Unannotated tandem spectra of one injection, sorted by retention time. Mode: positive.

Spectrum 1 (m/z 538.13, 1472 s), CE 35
m/e|I(rel)
334.09|999
409.19|698
306.08|115
520.17|114
231.05|58
317.10|39

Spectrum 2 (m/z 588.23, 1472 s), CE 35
m/e|I(rel)
182.05|999
425.88|69
344.22|60
498.00|43
570.40|38
569.58|30
227.01|30
541.84|26
406.95|23

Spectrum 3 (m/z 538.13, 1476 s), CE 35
m/e|I(rel)
334.10|999
409.11|670
520.27|116
306.10|114
231.10|54
317.15|46

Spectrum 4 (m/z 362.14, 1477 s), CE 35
m/e|I(rel)
182.04|999
344.17|153
164.99|105
302.36|46
350.34|40
314.32|34
230.44|33
136.08|32
268.01|30
121.96|29
317.22|26
205.01|25
200.26|25
256.11|24
306.87|23
187.18|22

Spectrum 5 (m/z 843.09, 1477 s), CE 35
m/e|I(rel)
661.94|999
571.95|590
537.24|307
799.61|142
447.24|111

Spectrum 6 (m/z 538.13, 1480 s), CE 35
m/e|I(rel)
334.04|999
409.06|698
520.22|113
306.03|96
317.14|50
231.03|47

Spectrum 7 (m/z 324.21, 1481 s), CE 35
m/e|I(rel)
268.14|999
212.10|30

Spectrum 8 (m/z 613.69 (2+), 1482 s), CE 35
m/e|I(rel)
478.07|999
581.45|933
306.29|639
448.16|581
485.33|500
605.56|460
567.66|360
604.87|336
193.89|319
394.99|267
407.87|260
1049.78|237
497.91|231
411.27|226
999.94|214
560.28|202
533.96|190
595.88|180

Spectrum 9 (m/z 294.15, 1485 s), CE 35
m/e|I(rel)
276.14|999
249.05|69

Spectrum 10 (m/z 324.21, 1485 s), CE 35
m/e|I(rel)
268.14|999
211.97|31

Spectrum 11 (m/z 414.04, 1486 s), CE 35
m/e|I(rel)
324.10|999
396.03|181
294.02|142
395.37|69
377.96|66
365.93|53
354.10|25
306.10|24
384.14|23
339.35|23
229.15|22

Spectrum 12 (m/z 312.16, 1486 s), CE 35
m/e|I(rel)
132.01|999
294.15|93
270.88|32
295.22|23

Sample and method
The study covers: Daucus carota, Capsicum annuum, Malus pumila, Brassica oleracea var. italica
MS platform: LTQ-FT (Thermo Fisher Scientific)
This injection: tissue: flesh of fruit; isolate: KDRI2022_SE62_KP007; organism: Vitis sp.
Study: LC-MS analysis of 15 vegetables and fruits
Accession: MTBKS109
